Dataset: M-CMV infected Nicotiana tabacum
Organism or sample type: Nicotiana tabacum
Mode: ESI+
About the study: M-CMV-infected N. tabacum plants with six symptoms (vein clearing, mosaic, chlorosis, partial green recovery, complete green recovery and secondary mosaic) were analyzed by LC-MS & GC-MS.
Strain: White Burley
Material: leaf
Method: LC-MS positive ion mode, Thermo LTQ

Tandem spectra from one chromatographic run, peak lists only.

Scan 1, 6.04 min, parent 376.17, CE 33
ABUNDANT, above 20% of base peak: 359.20. LOW ABUNDANCE, below 5%: 341.47.

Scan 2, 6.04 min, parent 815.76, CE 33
ABUNDANT, above 20% of base peak: 797.85. LESS ABUNDANT, 5-20%: 519.55, 738.81, 779.90, 797.01. LOW ABUNDANCE, below 5%: 521.61, 535.47, 632.67, 669.97, 766.65.

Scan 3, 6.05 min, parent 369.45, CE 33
ABUNDANT, above 20% of base peak: 134.97, 147.07, 149.07, 161.10, 175.21, 189.12, 203.28, 215.18, 233.28, 243.31, 257.20, 259.26, 273.15, 287.42.

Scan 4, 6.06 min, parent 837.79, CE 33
ABUNDANT, above 20% of base peak: 778.76, 779.76. LESS ABUNDANT, 5-20%: 654.73. LOW ABUNDANCE, below 5%: 655.80.

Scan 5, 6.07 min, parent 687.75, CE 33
ABUNDANT, above 20% of base peak: 301.29, 319.34. LESS ABUNDANT, 5-20%: 320.46. LOW ABUNDANCE, below 5%: 302.41.

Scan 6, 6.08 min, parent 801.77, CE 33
ABUNDANT, above 20% of base peak: 521.39, 522.47. LESS ABUNDANT, 5-20%: 519.45, 523.50. LOW ABUNDANCE, below 5%: 524.50, 783.83.

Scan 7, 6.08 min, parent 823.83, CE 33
ABUNDANT, above 20% of base peak: 764.69, 765.71. LESS ABUNDANT, 5-20%: 640.78. LOW ABUNDANCE, below 5%: 641.82.

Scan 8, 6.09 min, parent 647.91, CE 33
ABUNDANT, above 20% of base peak: 279.24, 319.28, 341.44, 345.51, 359.34, 367.57, 369.40, 371.49, 385.49, 425.53, 439.52, 440.68, 453.50, 463.56.

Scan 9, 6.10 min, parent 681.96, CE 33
ABUNDANT, above 20% of base peak: 519.58, 524.70, 645.22, 646.80, 648.67, 649.75, 651.12, 662.55, 663.62, 664.66. LESS ABUNDANT, 5-20%: 275.66, 293.29, 520.64, 559.49.

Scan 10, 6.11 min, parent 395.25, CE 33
ABUNDANT, above 20% of base peak: 153.06, 264.95. LESS ABUNDANT, 5-20%: 264.31.

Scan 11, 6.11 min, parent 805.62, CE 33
ABUNDANT, above 20% of base peak: 519.40, 520.44, 521.47, 522.48, 523.47, 524.61, 525.47. LESS ABUNDANT, 5-20%: 526.58, 785.87. LOW ABUNDANCE, below 5%: 498.80, 547.66, 736.99, 759.46, 786.89.

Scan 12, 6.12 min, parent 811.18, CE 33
ABUNDANT, above 20% of base peak: 417.39.

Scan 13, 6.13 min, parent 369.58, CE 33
ABUNDANT, above 20% of base peak: 134.98, 147.16, 149.14, 161.14, 175.20, 189.16, 203.22, 215.19, 233.22, 243.19, 257.34, 259.42, 273.37, 287.31.

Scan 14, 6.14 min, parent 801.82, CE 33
ABUNDANT, above 20% of base peak: 519.47, 520.42, 523.53. LESS ABUNDANT, 5-20%: 524.47, 783.91. LOW ABUNDANCE, below 5%: 724.49.

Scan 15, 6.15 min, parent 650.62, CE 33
ABUNDANT, above 20% of base peak: 632.67. LOW ABUNDANCE, below 5%: 280.32.

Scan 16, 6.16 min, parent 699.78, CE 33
ABUNDANT, above 20% of base peak: 357.33, 429.40, 681.48. LESS ABUNDANT, 5-20%: 375.02, 680.70. LOW ABUNDANCE, below 5%: 269.17, 325.23, 339.39, 385.49, 411.39, 518.78.

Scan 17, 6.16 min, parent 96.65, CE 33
ABUNDANT, above 20% of base peak: 95.92, 96.94.

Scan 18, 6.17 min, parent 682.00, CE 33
ABUNDANT, above 20% of base peak: 262.21, 263.41, 405.49, 500.70, 502.72, 518.15, 519.33, 520.37, 647.59, 649.76, 663.55, 664.58. LESS ABUNDANT, 5-20%: 648.61, 662.54.

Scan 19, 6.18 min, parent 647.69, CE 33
ABUNDANT, above 20% of base peak: 278.64, 279.40, 345.29, 359.40, 367.50, 369.62, 371.49, 385.43, 387.50, 439.46, 453.64, 477.57, 535.60, 629.83.

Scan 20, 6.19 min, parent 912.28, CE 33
ABUNDANT, above 20% of base peak: 655.63, 656.67, 657.73, 659.59, 875.84, 876.84, 893.65, 894.68. LESS ABUNDANT, 5-20%: 283.16, 431.18, 613.67, 629.83, 654.90, 660.68.

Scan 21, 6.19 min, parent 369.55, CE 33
ABUNDANT, above 20% of base peak: 135.11, 146.90, 161.10, 175.16, 189.17, 203.19, 215.21, 229.26, 233.24, 243.18, 257.21, 259.29, 273.39, 287.29.

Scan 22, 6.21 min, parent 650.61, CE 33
ABUNDANT, above 20% of base peak: 632.04, 632.74. LESS ABUNDANT, 5-20%: 279.24, 280.30, 359.50, 360.41, 371.43, 372.56, 386.52, 428.61, 439.35, 440.49, 536.79, 630.59.

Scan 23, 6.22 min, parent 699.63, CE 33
ABUNDANT, above 20% of base peak: 357.41, 429.36, 681.50. LESS ABUNDANT, 5-20%: 375.17, 680.73. LOW ABUNDANCE, below 5%: 269.20, 339.41, 385.36, 411.36, 518.60.

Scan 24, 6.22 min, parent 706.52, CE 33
ABUNDANT, above 20% of base peak: 369.45, 671.73. LESS ABUNDANT, 5-20%: 303.46, 671.00, 687.64, 688.35. LOW ABUNDANCE, below 5%: 243.20, 285.22, 335.39, 453.38, 659.62, 660.68, 673.48, 689.23.

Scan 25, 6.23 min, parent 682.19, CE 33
ABUNDANT, above 20% of base peak: 284.98, 293.24, 519.56, 520.63, 547.00, 622.64, 635.55, 636.58, 647.42, 649.56, 650.76, 662.84, 664.19, 664.98.

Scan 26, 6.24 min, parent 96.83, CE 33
ABUNDANT, above 20% of base peak: 96.79. LOW ABUNDANCE, below 5%: 94.85.

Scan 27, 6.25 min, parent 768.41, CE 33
ABUNDANT, above 20% of base peak: 589.67. LESS ABUNDANT, 5-20%: 311.41, 335.27, 337.44, 463.40, 489.64, 491.64, 495.62, 519.48, 523.61, 571.74, 731.71, 751.63. LOW ABUNDANCE, below 5%: 733.67.

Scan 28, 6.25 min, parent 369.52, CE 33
ABUNDANT, above 20% of base peak: 135.15, 147.03, 149.08, 161.09, 175.16, 189.26, 203.11, 215.22, 233.20, 243.18, 257.33, 259.37, 273.40, 287.29.

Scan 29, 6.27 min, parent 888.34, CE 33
ABUNDANT, above 20% of base peak: 851.86, 852.91. LESS ABUNDANT, 5-20%: 283.19. LOW ABUNDANCE, below 5%: 595.59, 596.60, 605.66, 627.64, 869.02, 869.85.

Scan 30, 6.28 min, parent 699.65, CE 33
ABUNDANT, above 20% of base peak: 357.42, 429.28, 680.64, 681.59. LESS ABUNDANT, 5-20%: 375.21, 518.53, 536.35. LOW ABUNDANCE, below 5%: 269.34, 411.58, 519.52.

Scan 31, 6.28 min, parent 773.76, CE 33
ABUNDANT, above 20% of base peak: 495.43, 519.51. LESS ABUNDANT, 5-20%: 493.38, 496.50, 520.53. LOW ABUNDANCE, below 5%: 521.60.

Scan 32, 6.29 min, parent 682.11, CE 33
ABUNDANT, above 20% of base peak: 262.46, 263.24, 500.65, 501.57. LESS ABUNDANT, 5-20%: 256.47, 297.17, 377.98, 502.67, 518.75, 569.27, 610.83, 629.19, 649.59, 663.80.

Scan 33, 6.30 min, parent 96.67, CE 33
ABUNDANT, above 20% of base peak: 96.99. LOW ABUNDANCE, below 5%: 78.96.

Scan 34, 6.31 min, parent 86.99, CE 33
ABUNDANT, above 20% of base peak: 86.91. LOW ABUNDANCE, below 5%: 85.98.

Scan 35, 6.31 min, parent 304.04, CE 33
ABUNDANT, above 20% of base peak: 199.14, 286.98. LESS ABUNDANT, 5-20%: 286.32. LOW ABUNDANCE, below 5%: 111.02, 270.88, 272.05, 285.25.

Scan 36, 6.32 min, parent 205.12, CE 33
ABUNDANT, above 20% of base peak: 169.98, 186.11, 187.10. LESS ABUNDANT, 5-20%: 149.10, 168.97, 188.06. LOW ABUNDANCE, below 5%: 172.94.

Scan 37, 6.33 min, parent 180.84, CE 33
ABUNDANT, above 20% of base peak: 133.09, 134.05, 148.97, 163.00. LESS ABUNDANT, 5-20%: 132.02, 135.12, 147.82, 162.13. LOW ABUNDANCE, below 5%: 160.97, 164.10, 165.90.

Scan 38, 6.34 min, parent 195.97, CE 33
ABUNDANT, above 20% of base peak: 163.91. LESS ABUNDANT, 5-20%: 163.20, 181.65. LOW ABUNDANCE, below 5%: 176.98, 178.07.

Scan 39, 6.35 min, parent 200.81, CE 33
ABUNDANT, above 20% of base peak: 168.84, 181.98, 183.01. LESS ABUNDANT, 5-20%: 111.07, 111.98, 154.05, 165.22, 166.08, 167.12, 167.88, 184.15. LOW ABUNDANCE, below 5%: 155.16, 164.01, 172.18.

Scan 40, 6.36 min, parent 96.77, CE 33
ABUNDANT, above 20% of base peak: 95.83, 96.86.

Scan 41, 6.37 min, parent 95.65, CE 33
ABUNDANT, above 20% of base peak: 94.88, 95.97.

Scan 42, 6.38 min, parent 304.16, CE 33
ABUNDANT, above 20% of base peak: 199.14, 286.86. LESS ABUNDANT, 5-20%: 286.22. LOW ABUNDANCE, below 5%: 270.98, 272.06, 285.37.

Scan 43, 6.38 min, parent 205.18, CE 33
ABUNDANT, above 20% of base peak: 170.06, 186.16, 187.13. LESS ABUNDANT, 5-20%: 148.99, 168.97. LOW ABUNDANCE, below 5%: 158.97, 188.10.

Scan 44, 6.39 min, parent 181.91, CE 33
ABUNDANT, above 20% of base peak: 133.01, 134.05, 135.10, 149.82, 167.85. LESS ABUNDANT, 5-20%: 136.04, 149.12, 162.94, 164.06. LOW ABUNDANCE, below 5%: 161.90, 164.96, 167.24.

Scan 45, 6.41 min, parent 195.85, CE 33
ABUNDANT, above 20% of base peak: 163.80. LESS ABUNDANT, 5-20%: 181.68.

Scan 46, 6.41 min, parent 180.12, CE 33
ABUNDANT, above 20% of base peak: 132.88, 133.99, 163.16. LESS ABUNDANT, 5-20%: 131.89, 135.04, 148.00, 151.02, 160.99, 162.15. LOW ABUNDANCE, below 5%: 147.02, 152.12, 180.06.

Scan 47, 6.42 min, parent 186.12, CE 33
ABUNDANT, above 20% of base peak: 153.85, 166.93, 168.08, 168.96. LESS ABUNDANT, 5-20%: 110.00, 139.16, 151.10, 153.20, 171.86. LOW ABUNDANCE, below 5%: 123.09, 149.11, 150.06, 156.94, 169.94.

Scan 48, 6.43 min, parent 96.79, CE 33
ABUNDANT, above 20% of base peak: 95.90, 96.98.

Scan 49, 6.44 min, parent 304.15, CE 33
ABUNDANT, above 20% of base peak: 286.92. LESS ABUNDANT, 5-20%: 199.05, 286.13. LOW ABUNDANCE, below 5%: 111.04, 271.93.

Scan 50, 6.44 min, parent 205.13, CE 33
ABUNDANT, above 20% of base peak: 169.90, 186.08, 187.06. LESS ABUNDANT, 5-20%: 148.97, 169.03, 188.12. LOW ABUNDANCE, below 5%: 159.10, 173.98.

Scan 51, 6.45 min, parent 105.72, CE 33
ABUNDANT, above 20% of base peak: 72.91, 105.95. LESS ABUNDANT, 5-20%: 59.78, 87.19, 88.06, 88.89. LOW ABUNDANCE, below 5%: 73.93, 76.99, 90.03.

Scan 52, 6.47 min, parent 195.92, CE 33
ABUNDANT, above 20% of base peak: 163.94. LOW ABUNDANCE, below 5%: 181.59.

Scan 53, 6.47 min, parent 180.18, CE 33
ABUNDANT, above 20% of base peak: 133.00, 134.07, 163.05. LESS ABUNDANT, 5-20%: 132.08, 134.99, 161.03, 162.19. LOW ABUNDANCE, below 5%: 104.94, 136.02, 147.94, 150.99, 152.05.

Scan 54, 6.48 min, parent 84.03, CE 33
ABUNDANT, above 20% of base peak: 83.87. LOW ABUNDANCE, below 5%: 83.08.

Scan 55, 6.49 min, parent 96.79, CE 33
ABUNDANT, above 20% of base peak: 96.90. LOW ABUNDANCE, below 5%: 68.99.

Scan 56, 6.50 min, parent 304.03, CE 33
ABUNDANT, above 20% of base peak: 199.12, 286.77. LOW ABUNDANCE, below 5%: 111.03, 285.32.

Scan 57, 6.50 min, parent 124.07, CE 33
ABUNDANT, above 20% of base peak: 106.92, 123.90. LESS ABUNDANT, 5-20%: 67.73. LOW ABUNDANCE, below 5%: 94.99.

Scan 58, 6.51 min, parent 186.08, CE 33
ABUNDANT, above 20% of base peak: 153.77, 167.09, 168.01, 169.00. LESS ABUNDANT, 5-20%: 109.94, 138.91, 151.05, 157.08, 170.08, 171.96. LOW ABUNDANCE, below 5%: 110.92, 123.09, 148.91, 149.91.

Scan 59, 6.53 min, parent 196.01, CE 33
ABUNDANT, above 20% of base peak: 163.90. LOW ABUNDANCE, below 5%: 181.77.

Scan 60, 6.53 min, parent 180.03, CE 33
ABUNDANT, above 20% of base peak: 133.00, 134.02, 162.91. LESS ABUNDANT, 5-20%: 131.93, 134.97, 150.96, 160.99, 161.94. LOW ABUNDANCE, below 5%: 146.92, 147.92, 152.03.

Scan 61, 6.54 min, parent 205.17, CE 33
ABUNDANT, above 20% of base peak: 170.04, 186.06, 187.11. LESS ABUNDANT, 5-20%: 148.89, 168.99, 188.14. LOW ABUNDANCE, below 5%: 158.95, 174.09.

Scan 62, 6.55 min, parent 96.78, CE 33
ABUNDANT, above 20% of base peak: 96.84. LOW ABUNDANCE, below 5%: 68.94, 78.92.

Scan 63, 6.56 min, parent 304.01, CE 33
ABUNDANT, above 20% of base peak: 199.20, 286.93. LESS ABUNDANT, 5-20%: 286.11. LOW ABUNDANCE, below 5%: 111.07.

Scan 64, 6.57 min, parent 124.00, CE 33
ABUNDANT, above 20% of base peak: 106.93, 123.93. LESS ABUNDANT, 5-20%: 67.82, 106.25. LOW ABUNDANCE, below 5%: 94.96.

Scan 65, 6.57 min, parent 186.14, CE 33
ABUNDANT, above 20% of base peak: 153.86, 166.91, 167.97, 169.01. LESS ABUNDANT, 5-20%: 110.06, 138.81, 149.09, 150.09, 151.12, 157.06, 169.95, 171.87. LOW ABUNDANCE, below 5%: 94.92, 143.03.

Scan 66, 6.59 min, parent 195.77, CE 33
ABUNDANT, above 20% of base peak: 163.79. LOW ABUNDANCE, below 5%: 162.85, 181.90.

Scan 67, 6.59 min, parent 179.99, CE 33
ABUNDANT, above 20% of base peak: 132.98, 134.02, 163.04. LESS ABUNDANT, 5-20%: 131.94, 134.97, 147.02, 151.10, 161.14, 162.25. LOW ABUNDANCE, below 5%: 123.03, 147.92, 152.12, 180.09.

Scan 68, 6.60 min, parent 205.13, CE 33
ABUNDANT, above 20% of base peak: 186.09, 187.07. LESS ABUNDANT, 5-20%: 148.98, 168.84, 169.91, 188.08. LOW ABUNDANCE, below 5%: 159.08, 174.03.

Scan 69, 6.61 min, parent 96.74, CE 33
ABUNDANT, above 20% of base peak: 96.84. LOW ABUNDANCE, below 5%: 54.96.

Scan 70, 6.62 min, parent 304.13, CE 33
ABUNDANT, above 20% of base peak: 286.81. LESS ABUNDANT, 5-20%: 199.16. LOW ABUNDANCE, below 5%: 111.06, 285.75.

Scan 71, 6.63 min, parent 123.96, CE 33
ABUNDANT, above 20% of base peak: 106.93, 123.91. LESS ABUNDANT, 5-20%: 67.91. LOW ABUNDANCE, below 5%: 94.83, 105.96.

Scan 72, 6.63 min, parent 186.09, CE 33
ABUNDANT, above 20% of base peak: 153.95, 167.02, 167.94, 168.94, 169.93. LESS ABUNDANT, 5-20%: 95.00, 110.17, 139.04, 149.05, 150.09, 151.08, 153.24, 157.19, 171.80.

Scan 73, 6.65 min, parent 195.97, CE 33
ABUNDANT, above 20% of base peak: 163.87. LESS ABUNDANT, 5-20%: 163.08. LOW ABUNDANCE, below 5%: 181.86.

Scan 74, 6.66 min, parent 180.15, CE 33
ABUNDANT, above 20% of base peak: 133.00, 134.04, 162.82. LESS ABUNDANT, 5-20%: 132.01, 135.07, 161.03. LOW ABUNDANCE, below 5%: 123.01, 146.77, 147.94, 151.03.

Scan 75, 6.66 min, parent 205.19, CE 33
ABUNDANT, above 20% of base peak: 170.08, 186.02, 186.95. LESS ABUNDANT, 5-20%: 148.93, 169.06, 188.02. LOW ABUNDANCE, below 5%: 158.98, 171.86, 173.96.

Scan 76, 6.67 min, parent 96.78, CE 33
ABUNDANT, above 20% of base peak: 97.02. LOW ABUNDANCE, below 5%: 78.88.

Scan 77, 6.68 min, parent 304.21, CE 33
ABUNDANT, above 20% of base peak: 286.83. LESS ABUNDANT, 5-20%: 199.14, 286.18.

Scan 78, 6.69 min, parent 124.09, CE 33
ABUNDANT, above 20% of base peak: 106.86, 123.97. LESS ABUNDANT, 5-20%: 67.77. LOW ABUNDANCE, below 5%: 94.97.

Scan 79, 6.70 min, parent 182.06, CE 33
ABUNDANT, above 20% of base peak: 133.03, 134.00, 135.06. LESS ABUNDANT, 5-20%: 148.96, 149.92, 162.91, 163.92. LOW ABUNDANCE, below 5%: 136.13, 161.97, 165.01.

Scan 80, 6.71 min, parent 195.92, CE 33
ABUNDANT, above 20% of base peak: 163.92. LESS ABUNDANT, 5-20%: 163.25. LOW ABUNDANCE, below 5%: 177.01, 178.12, 181.84.

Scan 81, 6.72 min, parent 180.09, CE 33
ABUNDANT, above 20% of base peak: 133.02, 133.98, 163.01. LESS ABUNDANT, 5-20%: 132.13, 135.06, 146.82, 150.98, 161.02, 162.06. LOW ABUNDANCE, below 5%: 123.00, 147.95, 152.03, 180.16.

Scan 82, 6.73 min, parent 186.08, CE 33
ABUNDANT, above 20% of base peak: 110.01, 153.79, 167.07, 168.00, 168.96, 170.06. LESS ABUNDANT, 5-20%: 94.90, 139.08, 148.98, 149.93, 151.11, 153.05, 157.01, 171.98.

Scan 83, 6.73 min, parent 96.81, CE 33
ABUNDANT, above 20% of base peak: 96.84. LOW ABUNDANCE, below 5%: 78.91.

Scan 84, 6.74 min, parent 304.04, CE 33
ABUNDANT, above 20% of base peak: 286.80. LESS ABUNDANT, 5-20%: 198.99.

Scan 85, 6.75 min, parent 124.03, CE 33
ABUNDANT, above 20% of base peak: 106.86, 123.95. LESS ABUNDANT, 5-20%: 67.77. LOW ABUNDANCE, below 5%: 94.99, 105.78.

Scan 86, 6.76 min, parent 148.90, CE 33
ABUNDANT, above 20% of base peak: 101.91, 129.99, 130.89, 148.94. LESS ABUNDANT, 5-20%: 103.03, 116.94, 118.76, 120.96, 132.00. LOW ABUNDANCE, below 5%: 72.98, 87.94, 107.00, 120.11, 122.10.

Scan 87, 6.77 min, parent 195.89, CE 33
ABUNDANT, above 20% of base peak: 163.93. LESS ABUNDANT, 5-20%: 163.21, 181.74. LOW ABUNDANCE, below 5%: 177.11, 178.09.

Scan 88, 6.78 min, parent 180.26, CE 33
ABUNDANT, above 20% of base peak: 133.14, 133.97, 135.01, 163.09. LESS ABUNDANT, 5-20%: 132.05, 161.03, 162.11. LOW ABUNDANCE, below 5%: 123.04, 146.88, 149.01, 151.09, 180.14.

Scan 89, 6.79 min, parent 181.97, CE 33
ABUNDANT, above 20% of base peak: 132.94, 133.96, 135.03. LESS ABUNDANT, 5-20%: 136.05, 148.98, 163.00, 163.96. LOW ABUNDANCE, below 5%: 149.92, 161.87, 164.99.

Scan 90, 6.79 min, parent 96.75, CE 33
ABUNDANT, above 20% of base peak: 96.91. LOW ABUNDANCE, below 5%: 78.85.

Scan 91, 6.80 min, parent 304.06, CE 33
ABUNDANT, above 20% of base peak: 199.06, 286.86. LOW ABUNDANCE, below 5%: 285.67.
